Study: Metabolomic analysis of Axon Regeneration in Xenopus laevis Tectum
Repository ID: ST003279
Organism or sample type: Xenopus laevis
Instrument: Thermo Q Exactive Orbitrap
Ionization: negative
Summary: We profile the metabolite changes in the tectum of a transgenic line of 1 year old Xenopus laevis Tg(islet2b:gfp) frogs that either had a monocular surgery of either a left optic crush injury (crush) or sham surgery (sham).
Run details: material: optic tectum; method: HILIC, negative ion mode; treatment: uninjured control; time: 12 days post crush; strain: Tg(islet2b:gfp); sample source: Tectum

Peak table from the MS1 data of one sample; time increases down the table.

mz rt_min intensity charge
144.0293 4.25 5.7e4 -
848.5454 4.25 5.7e4 -
220.0978 4.25 5.1e4 -
82.9529 4.27 3.7e5 -
498.2631 4.27 3.6e5 1
156.0557 4.27 2.3e5 -
478.2944 4.27 1.8e5 -
234.9874 4.27 1.3e5 -
149.0446 4.27 1.2e5 -
187.0022 4.27 8.3e4 -
219.0903 4.27 8.0e4 -
526.2943 4.27 6.7e4 -
196.8422 4.27 6.2e4 -
147.0290 4.27 6.0e4 -
91.0255 4.29 3.8e5 -
87.7157 4.29 1.1e5 -
115.0138 4.29 8.6e4 -
452.2788 4.29 6.5e4 -
171.0655 4.29 3.3e4 -
267.0737 4.30 1.8e5 -
149.0235 4.30 7.6e4 -
87.7148 4.30 7.1e4 -
126.0298 4.30 6.3e4 -
265.0192 4.30 5.2e4 -
564.3311 4.32 7.5e4 -
138.9793 4.32 7.3e4 -
556.3176 4.32 7.0e4 -
161.0447 4.32 4.3e4 -
539.3190 4.34 2.8e5 -
613.3348 4.34 2.2e5 -
309.1017 4.34 9.1e4 -
190.9279 4.36 3.7e5 -
140.9851 4.36 2.2e5 -
196.8108 4.36 2.0e5 -
589.3348 4.36 8.8e4 -
87.7164 4.36 7.8e4 -
128.0171 4.36 6.8e4 -
167.8359 4.37 9.4e4 -
169.8329 4.37 7.9e4 -
218.9631 4.37 7.7e4 -
144.9225 4.37 7.5e4 -
133.0132 4.37 5.5e4 -
569.2720 4.39 2.9e5 -
588.3314 4.43 2.5e5 -
178.9767 4.43 2.1e5 -
158.9777 4.43 1.5e5 -
126.9040 4.43 8.1e4 -
568.3627 4.43 7.1e4 -
541.3346 4.44 3.4e5 -
586.3157 4.44 1.9e5 -
224.8267 4.44 1.7e5 -
194.9881 4.44 1.2e5 -
258.0467 4.44 1.0e5 -
87.7230 4.44 6.4e4 -
142.0136 4.44 6.2e4 -
166.0615 4.44 6.1e4 -
223.7987 4.46 3.8e5 -
187.0970 4.46 3.7e5 -
260.1407 4.46 3.6e5 -
246.1248 4.46 3.6e5 -
156.0558 4.46 3.5e5 -
209.8334 4.46 3.5e5 -
264.1356 4.46 3.1e5 -
515.7870 4.46 3.0e5 -
232.1090 4.46 2.8e5 -
139.0010 4.46 2.8e5 -
84.9499 4.46 2.8e5 -
162.9816 4.46 2.8e5 -
293.0070 4.46 2.6e5 -
172.8671 4.46 2.6e5 -
71.0125 4.46 2.6e5 -
180.0520 4.46 2.6e5 -
142.8957 4.46 2.5e5 -
529.8028 4.46 2.5e5 -
210.0614 4.46 2.5e5 -
245.9474 4.46 2.5e5 -
256.0497 4.46 2.3e5 -
498.7846 4.46 2.3e5 -
138.0187 4.46 2.2e5 -
161.0712 4.46 2.2e5 -
244.9855 4.46 2.2e5 -
179.8618 4.46 2.1e5 -
185.8651 4.46 2.0e5 -
225.7956 4.46 2.0e5 -
174.9554 4.46 1.9e5 -
125.8981 4.46 1.9e5 -
325.1847 4.46 1.9e5 -
164.0040 4.46 1.6e5 -
267.9531 4.46 1.5e5 -
228.9940 4.46 1.5e5 -
144.9909 4.46 1.4e5 -
212.8843 4.46 1.4e5 -
206.1126 4.46 1.4e5 -
314.1127 4.46 1.3e5 -
332.1231 4.46 1.3e5 -
168.9887 4.46 1.3e5 -
293.1762 4.46 1.2e5 -
391.1894 4.46 1.2e5 -
160.9535 4.46 1.1e5 -
98.9056 4.46 1.1e5 -
130.0135 4.46 1.1e5 -
311.1690 4.46 1.1e5 -
393.0008 4.46 1.1e5 -
105.9593 4.46 1.0e5 -
175.9805 4.46 1.0e5 -
87.7200 4.46 1.0e5 -
789.4757 4.46 9.9e4 -
203.9468 4.46 8.9e4 -
144.8927 4.46 8.6e4 -
166.0138 4.46 7.7e4 -
141.0184 4.46 7.0e4 -
150.9215 4.46 5.0e4 -
191.8546 4.48 3.4e5 -
328.1282 4.48 1.8e5 -
181.8602 4.48 1.8e5 -
87.7174 4.48 1.4e5 -
124.9540 4.48 1.3e5 -
144.8939 4.48 1.2e5 -
159.8778 4.48 1.1e5 -
182.9879 4.48 1.1e5 -
115.0197 4.48 1.0e5 -
287.1516 4.48 9.4e4 -
219.0904 4.48 8.3e4 -
179.8633 4.50 1.1e5 -
171.1019 4.50 7.6e4 -
87.7222 4.50 5.9e4 -
175.0605 4.50 5.2e4 -
243.8993 4.51 6.3e4 -
143.0704 4.51 4.5e4 -
222.8296 4.53 1.5e5 -
265.8774 4.53 1.1e5 -
300.0968 4.53 1.1e5 -
248.0402 4.53 1.1e5 -
91.8757 4.53 9.2e4 -
152.9246 4.53 8.8e4 -
161.8749 4.53 8.6e4 -
238.8581 4.53 7.5e4 -
157.0498 4.53 5.8e4 -
113.0233 4.57 2.3e5 -
118.0135 4.57 7.7e4 -
137.0905 4.57 5.8e4 -
129.0547 4.58 3.1e5 -
125.0233 4.58 2.4e5 -
311.9750 4.58 1.3e5 -
158.8456 4.58 1.3e5 -
143.8641 4.58 6.1e4 -
141.8671 4.60 9.1e4 -
145.0133 4.60 8.7e4 -
115.0138 4.60 7.8e4 -
789.4421 4.62 1.3e5 -
90.5179 4.62 1.1e5 -
91.4906 4.62 1.0e5 -
345.1836 4.62 6.0e4 -
115.0390 4.64 3.0e5 -
172.0839 4.64 2.9e5 -
156.0557 4.64 1.9e5 -
129.0183 4.64 1.1e5 -
126.0298 4.64 8.6e4 -
90.9721 4.64 6.0e4 -
220.0990 4.64 4.8e4 -
226.9783 4.64 3.5e4 -
90.9870 4.65 3.6e5 -
90.9921 4.65 3.0e5 -
92.0084 4.65 2.7e5 -
588.3312 4.65 1.8e5 -
155.8733 4.65 1.3e5 -
197.0311 4.65 1.1e5 -
112.9981 4.65 9.5e4 -
155.0341 4.65 4.5e4 -
500.2790 4.67 3.6e5 -
90.9790 4.67 2.9e5 -
158.8459 4.67 2.1e5 -
256.0495 4.67 1.9e5 -
127.0390 4.67 1.4e5 -
176.8363 4.67 1.4e5 -
586.3155 4.67 1.3e5 -
166.8325 4.67 1.2e5 -
178.8333 4.67 1.2e5 -
72.9918 4.67 1.2e5 -
194.0665 4.67 6.6e4 -
144.0293 4.67 6.5e4 -
143.0704 4.67 5.8e4 -
140.9851 4.69 3.2e5 -
128.9585 4.69 3.1e5 -
158.9777 4.69 2.4e5 -
92.9736 4.69 1.9e5 -
172.0925 4.69 1.6e5 -
878.4987 4.69 8.8e4 -
123.0189 4.69 8.0e4 -
570.2845 4.69 7.0e4 -
87.7131 4.69 6.5e4 -
172.1101 4.69 6.3e4 -
789.4193 4.71 7.6e4 -
164.8371 4.71 6.9e4 -
156.0657 4.71 6.6e4 -
91.4913 4.71 6.5e4 -
129.0295 4.71 4.3e4 -
181.0807 4.72 7.2e4 -
221.8520 4.74 1.1e5 -
134.8936 4.74 9.5e4 -
